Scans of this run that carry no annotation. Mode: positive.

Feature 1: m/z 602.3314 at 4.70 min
(407.721,25)
(407.212,58)
(406.707,100)
(371.686,40)
(371.188,99)
(307.166,21)
(272.137,23)
(261.158,19)
(245.189,33)
(183.124,19)

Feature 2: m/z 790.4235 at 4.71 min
(738.391,45)
(643.384,100)
(625.333,46)
(428.262,51)
(356.145,99)
(328.156,79)
(230.123,64)
(205.101,46)
(183.149,55)
(169.078,51)

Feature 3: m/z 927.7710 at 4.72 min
(416.239,34)
(415.232,100)
(212.102,16)
(211.142,21)
(205.098,40)
(192.104,19)
(188.073,51)
(185.095,19)
(183.151,30)
(159.092,17)

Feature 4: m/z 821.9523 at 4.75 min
(737.402,26)
(736.898,26)
(736.435,26)
(736.392,55)
(245.128,31)
(244.131,100)
(230.112,50)
(226.117,20)
(183.144,23)
(147.085,20)

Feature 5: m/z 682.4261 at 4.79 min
(510.803,43)
(480.232,46)
(455.263,35)
(441.308,100)
(406.711,35)
(324.231,35)
(231.169,70)
(213.161,42)
(211.143,54)
(183.152,61)

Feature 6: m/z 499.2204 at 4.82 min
(406.206,13)
(405.850,18)
(405.187,100)
(399.185,34)
(334.108,16)
(333.241,15)
(320.134,15)
(288.200,24)
(200.137,13)
(183.984,13)

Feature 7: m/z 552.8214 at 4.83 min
(515.371,11)
(514.370,24)
(443.285,13)
(401.291,17)
(334.217,12)
(334.173,17)
(243.143,14)
(221.093,66)
(194.102,12)
(193.098,100)

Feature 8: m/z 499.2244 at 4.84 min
(436.291,13)
(430.399,15)
(406.206,18)
(405.856,13)
(405.193,100)
(404.868,21)
(399.854,14)
(399.187,16)
(344.923,13)
(334.114,14)

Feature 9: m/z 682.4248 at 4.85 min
(567.847,31)
(567.341,39)
(511.302,47)
(510.799,90)
(406.706,38)
(295.164,30)
(231.170,100)
(213.160,50)
(185.165,61)
(155.084,36)

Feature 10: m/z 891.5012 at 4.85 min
(489.309,26)
(421.171,54)
(342.245,34)
(292.130,100)
(275.106,38)
(197.130,41)
(181.103,50)
(169.135,68)
(155.087,32)
(154.101,30)

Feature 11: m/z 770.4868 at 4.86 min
(474.281,39)
(473.274,100)
(376.220,20)
(342.179,11)
(326.203,23)
(245.130,11)
(229.160,13)
(201.122,14)
(199.143,14)
(197.132,10)

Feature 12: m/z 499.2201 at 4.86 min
(499.220,16)
(435.285,24)
(405.854,45)
(405.188,100)
(400.196,14)
(399.857,14)
(390.203,17)
(357.153,15)
(334.118,19)
(322.199,20)

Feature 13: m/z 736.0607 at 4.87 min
(327.208,24)
(326.206,100)
(259.111,25)
(231.170,73)
(229.155,54)
(213.158,19)
(183.150,24)
(169.135,20)
(155.085,28)
(145.054,19)

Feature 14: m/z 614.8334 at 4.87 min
(460.288,26)
(435.265,41)
(324.192,28)
(322.188,94)
(296.198,29)
(292.143,28)
(286.137,22)
(183.114,100)
(181.064,35)
(157.059,43)

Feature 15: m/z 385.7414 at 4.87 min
(342.181,23)
(298.207,44)
(296.201,44)
(217.136,44)
(199.144,100)
(197.128,40)
(195.111,35)
(184.141,30)
(171.150,55)
(169.142,29)

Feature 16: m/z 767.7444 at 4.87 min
(474.279,19)
(473.280,100)
(326.208,71)
(245.131,10)
(229.155,19)
(217.138,23)
(201.123,16)
(199.143,14)
(173.130,19)
(171.149,18)

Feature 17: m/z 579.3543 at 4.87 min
(479.282,18)
(478.283,27)
(470.316,20)
(465.249,22)
(394.228,26)
(393.232,20)
(365.198,21)
(260.162,27)
(211.152,20)
(147.080,100)

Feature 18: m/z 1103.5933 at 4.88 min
(326.210,36)
(289.119,58)
(280.122,34)
(259.107,74)
(244.095,67)
(214.089,36)
(197.132,37)
(183.148,70)
(169.135,100)
(155.083,67)

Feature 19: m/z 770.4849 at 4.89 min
(474.279,42)
(473.275,100)
(376.217,20)
(326.209,32)
(300.198,15)
(296.192,11)
(229.153,18)
(217.131,15)
(201.122,11)
(173.130,12)

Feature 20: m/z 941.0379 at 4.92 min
(441.302,31)
(421.173,49)
(292.130,100)
(231.171,33)
(197.130,55)
(183.153,54)
(181.099,89)
(170.137,37)
(169.134,96)
(155.084,70)

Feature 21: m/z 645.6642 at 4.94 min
(645.664,34)
(421.167,54)
(293.127,30)
(292.128,100)
(275.106,40)
(258.108,30)
(231.169,71)
(197.128,31)
(181.098,80)
(169.135,67)

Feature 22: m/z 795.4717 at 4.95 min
(441.307,67)
(439.253,38)
(393.247,44)
(326.169,53)
(231.173,100)
(209.090,45)
(199.107,50)
(181.095,52)
(169.132,85)
(155.083,56)

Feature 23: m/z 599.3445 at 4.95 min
(474.285,32)
(473.275,100)
(411.735,13)
(395.256,12)
(376.225,16)
(331.157,24)
(296.193,17)
(230.118,26)
(197.131,19)
(169.135,26)

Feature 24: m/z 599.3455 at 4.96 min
(474.281,27)
(473.273,100)
(395.267,10)
(376.227,11)
(342.187,9)
(331.155,11)
(245.127,8)
(230.114,24)
(197.129,14)
(169.135,23)

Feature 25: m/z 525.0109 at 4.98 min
(440.234,100)
(418.154,62)
(382.149,67)
(370.146,81)
(367.167,72)
(307.121,64)
(280.117,77)
(259.102,78)
(214.085,69)
(169.139,58)

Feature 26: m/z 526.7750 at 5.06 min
(472.208,19)
(471.237,42)
(330.183,20)
(318.173,20)
(245.153,25)
(245.125,50)
(227.100,20)
(219.151,33)
(217.126,52)
(166.086,100)

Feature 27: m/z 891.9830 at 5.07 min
(725.408,49)
(583.325,40)
(475.224,51)
(395.263,46)
(230.115,71)
(217.132,38)
(199.111,43)
(197.125,55)
(195.115,53)
(169.132,100)

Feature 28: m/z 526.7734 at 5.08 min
(491.257,35)
(471.220,30)
(330.177,28)
(265.158,31)
(247.145,26)
(245.129,27)
(227.103,53)
(219.150,51)
(217.132,23)
(166.086,100)

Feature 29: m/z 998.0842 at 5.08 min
(534.251,74)
(441.306,45)
(405.216,54)
(258.104,30)
(249.163,40)
(217.133,34)
(197.127,50)
(183.148,40)
(169.136,100)
(155.082,54)

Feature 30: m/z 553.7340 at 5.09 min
(421.662,36)
(408.187,21)
(408.161,26)
(407.660,71)
(401.288,19)
(357.143,22)
(312.709,23)
(265.147,19)
(219.150,18)
(166.087,100)

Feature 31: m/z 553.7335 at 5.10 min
(458.199,18)
(422.155,48)
(421.658,83)
(408.666,33)
(408.166,42)
(407.662,100)
(378.190,20)
(373.154,21)
(357.135,19)
(166.087,61)

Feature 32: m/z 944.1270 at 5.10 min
(292.131,32)
(231.170,68)
(226.112,33)
(216.135,41)
(198.123,25)
(197.128,47)
(183.150,66)
(181.098,35)
(169.136,100)
(155.086,40)

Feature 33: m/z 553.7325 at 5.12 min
(457.697,24)
(422.161,25)
(421.658,98)
(408.665,28)
(408.166,56)
(407.663,99)
(366.141,38)
(357.160,21)
(192.011,20)
(166.089,100)

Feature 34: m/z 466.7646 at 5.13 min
(460.287,37)
(410.238,100)
(360.214,38)
(354.397,37)
(342.177,42)
(339.203,86)
(245.178,52)
(231.095,42)
(200.103,41)
(183.150,83)

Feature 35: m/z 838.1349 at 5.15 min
(653.359,15)
(584.366,13)
(583.326,22)
(342.184,15)
(340.157,34)
(245.112,100)
(227.111,15)
(217.137,14)
(195.117,16)
(169.135,14)

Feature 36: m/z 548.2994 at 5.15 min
(541.260,31)
(347.167,21)
(339.199,35)
(295.183,21)
(295.153,21)
(249.160,18)
(183.144,33)
(183.084,23)
(182.079,100)
(165.055,45)

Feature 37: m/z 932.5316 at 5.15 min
(557.340,35)
(541.280,49)
(470.250,68)
(410.243,68)
(342.193,50)
(341.181,55)
(226.124,36)
(201.104,36)
(183.148,100)
(172.114,37)

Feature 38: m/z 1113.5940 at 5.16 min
(441.303,55)
(421.170,41)
(310.209,64)
(231.169,87)
(226.116,81)
(216.099,40)
(197.128,99)
(183.151,79)
(169.135,100)
(155.081,46)

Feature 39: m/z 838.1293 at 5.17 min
(584.331,20)
(583.314,28)
(245.115,100)
(231.168,38)
(217.132,29)
(211.141,23)
(197.132,32)
(183.150,20)
(181.096,19)
(169.138,19)

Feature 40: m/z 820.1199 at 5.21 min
(258.109,29)
(231.171,100)
(226.117,72)
(216.135,53)
(211.147,28)
(200.103,26)
(197.124,37)
(181.099,57)
(169.134,98)
(155.083,35)

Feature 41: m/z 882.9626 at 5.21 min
(376.210,36)
(239.150,37)
(231.172,100)
(226.117,40)
(216.140,39)
(211.142,37)
(199.106,39)
(198.125,50)
(197.123,40)
(169.132,91)

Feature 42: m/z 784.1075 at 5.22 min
(510.800,19)
(421.170,23)
(231.169,54)
(227.103,21)
(226.128,29)
(217.135,18)
(216.134,30)
(197.127,27)
(183.147,21)
(169.134,100)

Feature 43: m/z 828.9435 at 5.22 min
(326.180,32)
(231.166,100)
(226.123,50)
(216.136,60)
(216.102,33)
(198.127,35)
(197.132,30)
(183.152,58)
(181.097,31)
(169.133,44)

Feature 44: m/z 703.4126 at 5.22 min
(647.339,19)
(421.167,25)
(339.237,19)
(258.111,19)
(232.173,16)
(231.170,100)
(199.181,48)
(197.130,28)
(183.153,32)
(169.133,46)

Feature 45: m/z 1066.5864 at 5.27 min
(583.326,28)
(342.182,16)
(245.113,100)
(231.166,15)
(226.119,15)
(217.132,25)
(211.144,15)
(197.129,24)
(183.149,24)
(169.131,47)

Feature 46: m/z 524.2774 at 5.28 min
(411.258,20)
(410.228,50)
(347.173,27)
(339.202,69)
(247.076,50)
(245.187,81)
(219.082,77)
(211.144,29)
(183.151,32)
(171.079,100)

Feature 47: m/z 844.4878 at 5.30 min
(588.352,31)
(510.273,29)
(378.213,29)
(255.171,29)
(231.170,100)
(227.176,42)
(212.126,28)
(183.149,61)
(181.098,46)
(169.133,63)

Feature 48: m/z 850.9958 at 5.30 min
(441.317,52)
(437.205,84)
(409.208,48)
(338.140,48)
(231.173,86)
(211.148,53)
(197.128,50)
(183.151,53)
(169.137,100)
(155.085,71)

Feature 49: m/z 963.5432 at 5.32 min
(441.307,25)
(245.114,54)
(233.127,37)
(231.168,52)
(211.150,44)
(197.130,23)
(183.152,42)
(173.134,21)
(169.135,100)
(155.083,56)

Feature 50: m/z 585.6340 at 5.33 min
(506.274,46)
(505.986,19)
(505.945,58)
(505.610,78)
(438.193,20)
(231.170,100)
(213.090,26)
(197.130,19)
(169.134,51)
(167.082,18)

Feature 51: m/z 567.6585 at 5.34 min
(550.298,20)
(437.207,48)
(338.131,26)
(283.196,20)
(241.073,25)
(231.172,100)
(230.185,19)
(197.122,25)
(183.147,25)
(169.133,87)

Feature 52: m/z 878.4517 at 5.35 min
(878.445,100)
(819.906,13)
(421.154,8)
(308.074,8)
(241.092,7)
(231.171,10)
(227.105,8)
(197.128,7)
(183.150,10)
(169.136,27)

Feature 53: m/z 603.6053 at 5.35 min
(603.612,100)
(593.613,21)
(523.575,22)
(344.116,22)
(295.170,59)
(219.078,48)
(211.147,32)
(183.153,66)
(182.086,65)
(165.054,26)

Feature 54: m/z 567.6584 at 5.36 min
(517.810,27)
(437.225,23)
(409.219,32)
(404.716,32)
(338.131,40)
(232.174,28)
(231.166,51)
(183.146,27)
(169.133,100)
(156.087,23)

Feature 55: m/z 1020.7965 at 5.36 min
(583.313,76)
(491.211,85)
(245.126,57)
(227.103,58)
(201.123,100)
(197.127,86)
(183.146,75)
(173.130,81)
(169.137,70)
(166.055,76)

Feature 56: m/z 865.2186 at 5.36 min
(862.973,43)
(862.482,43)
(861.977,51)
(474.279,33)
(473.279,100)
(231.169,31)
(217.131,25)
(200.148,26)
(197.129,24)
(169.136,81)

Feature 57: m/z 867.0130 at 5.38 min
(474.292,28)
(474.270,25)
(473.273,100)
(376.222,47)
(228.134,17)
(226.121,16)
(200.140,19)
(183.150,24)
(169.135,24)
(155.080,18)

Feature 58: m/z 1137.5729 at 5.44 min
(475.214,48)
(252.128,52)
(230.111,68)
(227.102,47)
(226.119,66)
(217.134,52)
(201.124,64)
(200.101,100)
(197.128,46)
(169.131,48)

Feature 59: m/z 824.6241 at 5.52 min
(340.168,29)
(337.213,25)
(326.174,21)
(300.202,31)
(245.130,27)
(201.125,61)
(198.127,26)
(183.146,26)
(173.130,100)
(169.137,22)

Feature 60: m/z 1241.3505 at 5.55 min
(480.221,47)
(441.309,63)
(261.123,51)
(233.130,94)
(226.118,48)
(211.145,46)
(197.128,94)
(183.150,71)
(169.135,100)
(155.082,48)

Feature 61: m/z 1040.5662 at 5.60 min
(337.113,54)
(309.124,35)
(258.112,45)
(231.171,100)
(211.141,35)
(197.129,50)
(183.150,85)
(181.095,39)
(173.128,37)
(169.136,56)

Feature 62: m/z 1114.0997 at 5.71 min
(583.330,52)
(476.224,47)
(475.219,100)
(245.132,51)
(227.123,51)
(227.100,69)
(226.117,70)
(217.133,64)
(183.151,56)
(169.134,59)

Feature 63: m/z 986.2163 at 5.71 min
(310.220,36)
(292.128,40)
(231.170,57)
(211.143,57)
(197.131,84)
(183.157,43)
(181.096,40)
(169.134,100)
(164.071,39)
(155.089,44)

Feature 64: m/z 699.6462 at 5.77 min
(559.349,20)
(410.253,32)
(339.203,45)
(258.108,26)
(232.181,24)
(231.171,100)
(211.142,20)
(183.152,57)
(169.134,66)
(155.083,45)

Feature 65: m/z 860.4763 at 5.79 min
(441.307,32)
(359.194,38)
(303.176,30)
(275.174,45)
(231.173,100)
(197.129,29)
(183.150,46)
(169.133,53)
(162.094,61)
(155.084,29)

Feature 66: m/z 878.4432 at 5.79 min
(784.734,42)
(707.344,21)
(416.258,23)
(336.194,20)
(303.172,31)
(231.172,100)
(197.132,20)
(183.152,27)
(162.097,50)
(155.087,22)

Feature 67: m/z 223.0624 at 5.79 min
(211.016,12)
(210.010,15)
(209.010,57)
(196.969,10)
(192.013,10)
(190.999,100)
(189.022,16)
(159.969,14)
(158.975,10)
(145.022,10)

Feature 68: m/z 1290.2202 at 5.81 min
(441.307,54)
(359.192,43)
(341.184,43)
(275.175,84)
(233.166,41)
(212.132,73)
(197.129,56)
(183.150,47)
(169.133,100)
(162.092,77)

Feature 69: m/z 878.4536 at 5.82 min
(784.732,36)
(441.315,25)
(261.158,31)
(257.164,30)
(231.172,100)
(207.127,29)
(198.133,25)
(197.128,45)
(183.152,37)
(162.093,73)

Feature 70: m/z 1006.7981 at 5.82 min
(476.220,57)
(475.219,100)
(455.257,73)
(245.126,73)
(227.113,65)
(226.121,70)
(201.122,77)
(183.148,58)
(173.128,67)
(169.137,57)

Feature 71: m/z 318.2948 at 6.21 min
(244.863,4)
(220.178,19)
(219.174,100)
(218.849,5)
(208.842,6)
(204.148,4)
(203.141,21)
(192.837,4)
(180.843,7)
(162.832,6)

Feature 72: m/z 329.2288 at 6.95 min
(329.227,23)
(226.892,31)
(224.901,28)
(218.868,20)
(208.885,100)
(204.881,21)
(200.872,40)
(190.873,60)
(172.861,57)
(171.861,23)

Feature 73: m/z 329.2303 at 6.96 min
(254.895,23)
(222.897,23)
(218.867,34)
(208.881,34)
(203.940,23)
(190.873,100)
(188.873,21)
(172.865,61)
(170.870,33)
(156.867,21)

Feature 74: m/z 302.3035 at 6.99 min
(302.304,100)
(284.301,24)
(258.279,29)
(240.272,9)
(216.899,10)
(191.106,9)
(190.878,9)
(185.952,9)
(176.958,11)
(146.066,9)

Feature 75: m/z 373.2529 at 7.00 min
(373.257,100)
(284.999,8)
(252.885,9)
(236.868,13)
(219.872,15)
(218.868,19)
(201.875,12)
(200.868,10)
(190.891,21)
(190.875,15)

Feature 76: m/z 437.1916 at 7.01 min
(437.195,100)
(426.142,11)
(333.135,11)
(326.208,12)
(289.942,11)
(216.883,12)
(201.875,12)
(171.007,11)
(169.098,11)
(145.995,12)

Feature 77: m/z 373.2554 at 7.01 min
(373.252,100)
(268.911,22)
(236.878,15)
(232.919,15)
(224.861,15)
(223.899,14)
(218.869,49)
(211.877,15)
(164.989,15)
(164.894,14)

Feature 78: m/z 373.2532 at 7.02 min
(373.254,100)
(269.266,9)
(268.261,29)
(254.901,9)
(247.901,10)
(236.883,23)
(218.888,8)
(212.901,10)
(173.873,13)
(164.996,8)

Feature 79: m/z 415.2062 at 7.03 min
(351.998,57)
(334.818,69)
(310.858,61)
(288.959,64)
(277.986,61)
(239.920,60)
(234.897,100)
(207.045,66)
(186.015,62)
(185.079,72)

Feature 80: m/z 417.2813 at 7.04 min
(417.281,100)
(388.912,6)
(354.171,6)
(332.825,6)
(312.936,6)
(310.134,10)
(270.248,29)
(195.986,19)
(178.016,7)
(156.007,6)

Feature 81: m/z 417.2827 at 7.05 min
(417.281,100)
(359.988,6)
(342.188,8)
(275.993,7)
(271.248,9)
(270.242,37)
(195.983,14)
(190.036,7)
(178.016,10)
(172.864,8)

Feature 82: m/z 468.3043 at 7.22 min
(418.409,4)
(331.893,4)
(308.764,6)
(285.248,17)
(270.997,4)
(190.997,5)
(186.099,4)
(185.080,12)
(184.129,7)
(184.076,100)

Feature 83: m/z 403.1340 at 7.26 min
(270.853,11)
(259.132,28)
(247.012,12)
(241.135,11)
(239.109,21)
(207.079,14)
(192.915,10)
(182.950,13)
(150.067,11)
(149.064,100)

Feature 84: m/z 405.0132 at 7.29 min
(263.942,6)
(257.124,8)
(241.129,16)
(235.077,8)
(204.039,7)
(196.116,7)
(173.869,7)
(158.978,7)
(150.070,13)
(149.062,100)

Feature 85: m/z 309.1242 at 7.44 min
(263.094,28)
(245.085,24)
(241.048,30)
(227.076,24)
(179.051,100)
(155.016,27)
(154.984,26)
(153.037,26)
(151.017,22)
(151.005,20)

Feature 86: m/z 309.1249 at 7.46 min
(245.084,17)
(225.063,16)
(189.021,15)
(179.055,100)
(169.031,13)
(165.035,16)
(155.016,18)
(153.038,39)
(151.021,22)
(151.009,18)

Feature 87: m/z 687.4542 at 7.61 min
(403.260,18)
(403.224,29)
(390.207,44)
(389.201,79)
(388.194,17)
(372.188,21)
(371.189,100)
(370.235,23)
(354.186,18)
(165.010,19)

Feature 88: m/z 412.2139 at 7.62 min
(385.199,47)
(372.189,40)
(371.197,100)
(370.186,26)
(353.177,80)
(351.163,61)
(335.164,48)
(245.043,35)
(185.026,31)
(182.042,33)

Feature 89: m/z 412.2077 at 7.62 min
(385.200,52)
(372.191,30)
(371.185,100)
(367.186,31)
(354.180,37)
(353.176,79)
(351.164,49)
(335.163,44)
(333.165,26)
(179.047,23)

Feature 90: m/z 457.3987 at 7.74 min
(457.397,100)
(399.403,5)
(399.331,17)
(398.325,62)
(381.321,8)
(380.319,32)
(219.994,5)
(175.143,6)
(159.087,5)
(158.080,36)

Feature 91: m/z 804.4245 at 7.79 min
(588.318,10)
(559.323,18)
(558.318,51)
(540.308,13)
(340.292,24)
(339.287,100)
(294.074,9)
(220.034,15)
(188.092,19)
(152.071,43)

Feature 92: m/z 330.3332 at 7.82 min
(330.336,100)
(312.329,53)
(236.875,21)
(226.892,34)
(222.910,23)
(208.883,42)
(190.876,71)
(189.875,19)
(180.892,18)
(172.863,47)

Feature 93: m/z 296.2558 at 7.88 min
(268.069,15)
(204.865,17)
(196.187,16)
(173.142,16)
(172.871,17)
(169.122,100)
(163.153,15)
(156.098,14)
(155.146,31)
(149.135,17)

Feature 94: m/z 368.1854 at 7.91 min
(341.180,23)
(339.164,54)
(327.157,61)
(325.150,43)
(309.151,83)
(308.141,24)
(307.140,100)
(305.120,28)
(255.067,24)
(179.054,35)

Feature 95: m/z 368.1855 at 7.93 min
(341.178,20)
(327.161,70)
(325.168,18)
(325.139,22)
(310.154,21)
(309.155,60)
(308.140,18)
(307.137,100)
(305.134,18)
(165.039,16)

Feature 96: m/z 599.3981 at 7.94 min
(341.192,25)
(341.168,36)
(329.193,18)
(328.160,27)
(327.162,100)
(325.155,12)
(310.147,23)
(309.145,92)
(157.011,15)
(146.991,15)

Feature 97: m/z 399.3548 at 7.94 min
(370.211,11)
(355.163,8)
(311.189,10)
(309.144,9)
(298.299,8)
(297.329,8)
(297.300,12)
(297.068,9)
(296.295,100)
(229.909,8)

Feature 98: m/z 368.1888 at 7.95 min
(341.170,24)
(327.187,31)
(327.159,78)
(325.149,21)
(309.161,74)
(308.143,19)
(307.181,22)
(307.137,100)
(265.087,24)
(165.036,21)

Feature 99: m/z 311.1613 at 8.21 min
(226.954,8)
(190.849,9)
(188.924,10)
(181.938,10)
(181.017,11)
(168.908,7)
(161.128,8)
(161.097,100)
(160.128,7)
(146.083,8)

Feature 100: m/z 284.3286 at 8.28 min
(284.328,100)
(277.158,13)
(271.123,9)
(225.944,9)
(200.875,8)
(189.882,11)
(183.967,9)
(170.959,8)
(168.888,10)
(166.990,8)

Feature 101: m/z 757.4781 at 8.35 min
(757.480,100)
(538.855,10)
(474.428,8)
(459.128,8)
(457.311,9)
(454.173,8)
(335.924,8)
(265.876,8)
(211.134,9)
(163.002,8)

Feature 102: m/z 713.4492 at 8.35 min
(713.449,100)
(523.544,5)
(478.689,5)
(467.818,5)
(418.801,5)
(375.771,5)
(349.933,5)
(345.918,5)
(287.146,6)
(194.007,9)

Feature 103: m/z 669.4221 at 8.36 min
(669.416,100)
(560.400,3)
(552.154,3)
(495.180,3)
(452.063,4)
(449.796,3)
(363.662,3)
(198.126,4)
(194.981,4)
(167.977,4)

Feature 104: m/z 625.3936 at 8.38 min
(625.394,100)
(552.975,2)
(520.186,2)
(514.682,2)
(411.264,3)
(292.159,2)
(287.134,2)
(193.036,2)
(165.094,2)
(149.072,2)

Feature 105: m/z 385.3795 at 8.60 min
(325.331,13)
(324.330,100)
(297.292,11)
(282.814,7)
(255.812,6)
(253.776,5)
(230.034,6)
(216.020,7)
(191.094,6)
(176.020,6)

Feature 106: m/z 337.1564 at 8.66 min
(291.125,45)
(271.095,53)
(255.104,46)
(253.089,68)
(251.066,56)
(207.082,65)
(179.052,100)
(165.037,54)
(155.015,50)
(151.025,46)

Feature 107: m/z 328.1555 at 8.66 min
(326.381,100)
(304.180,21)
(237.105,24)
(233.117,15)
(201.084,14)
(196.956,15)
(190.873,17)
(189.892,17)
(188.055,14)
(186.222,56)

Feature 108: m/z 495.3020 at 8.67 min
(493.315,100)
(435.048,14)
(305.129,14)
(295.025,15)
(273.119,18)
(255.107,35)
(202.033,15)
(188.018,14)
(174.004,13)
(170.007,24)

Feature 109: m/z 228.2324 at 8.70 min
(204.093,47)
(192.880,53)
(186.107,45)
(184.219,55)
(166.978,44)
(164.936,45)
(163.940,100)
(149.134,60)
(145.985,71)
(145.935,69)

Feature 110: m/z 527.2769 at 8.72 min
(527.273,100)
(377.294,6)
(374.037,9)
(343.905,6)
(341.302,12)
(324.362,5)
(313.891,6)
(253.019,6)
(250.013,6)
(227.880,6)

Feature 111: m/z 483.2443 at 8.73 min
(483.244,100)
(450.657,10)
(437.086,9)
(401.027,10)
(398.911,11)
(371.112,9)
(323.706,9)
(169.035,11)
(164.904,8)
(153.135,11)

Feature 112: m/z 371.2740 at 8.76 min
(371.273,79)
(325.319,8)
(324.325,100)
(283.259,7)
(278.121,10)
(268.907,9)
(219.889,9)
(201.865,21)
(193.918,7)
(172.869,7)

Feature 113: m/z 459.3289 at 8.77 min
(459.326,100)
(434.995,6)
(365.350,5)
(364.140,5)
(309.690,7)
(231.910,5)
(230.860,7)
(205.132,5)
(178.952,5)
(170.052,5)

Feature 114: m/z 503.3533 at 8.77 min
(503.360,100)
(435.165,8)
(397.125,9)
(380.116,9)
(374.024,9)
(348.730,10)
(293.792,10)
(196.036,10)
(168.865,8)
(166.897,11)

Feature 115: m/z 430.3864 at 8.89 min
(370.150,4)
(369.188,3)
(351.171,2)
(313.298,3)
(312.312,17)
(312.296,18)
(311.291,100)
(280.985,3)
(280.345,3)
(273.885,3)

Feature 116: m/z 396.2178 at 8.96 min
(369.209,62)
(367.186,18)
(356.195,21)
(355.192,54)
(354.200,18)
(353.177,21)
(338.185,18)
(337.179,100)
(335.164,91)
(333.147,40)

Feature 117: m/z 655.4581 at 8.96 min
(370.208,9)
(369.208,39)
(356.193,24)
(355.192,100)
(354.196,10)
(353.188,10)
(338.185,22)
(337.182,89)
(336.177,22)
(335.176,9)

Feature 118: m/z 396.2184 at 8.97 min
(370.209,17)
(369.205,29)
(356.195,20)
(355.192,94)
(353.185,32)
(338.184,13)
(337.181,89)
(336.178,26)
(335.167,100)
(333.154,25)

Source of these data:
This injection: extract: acetonitrile; medium: 10% cheese curd agar; method: Bruker compact qTOF, 90% methanol; run type: medium control
Project: 20200311 Pseudomonas psychrophila sp JB418 MS2
Tags: Pseudomonas psychrophila
Accession: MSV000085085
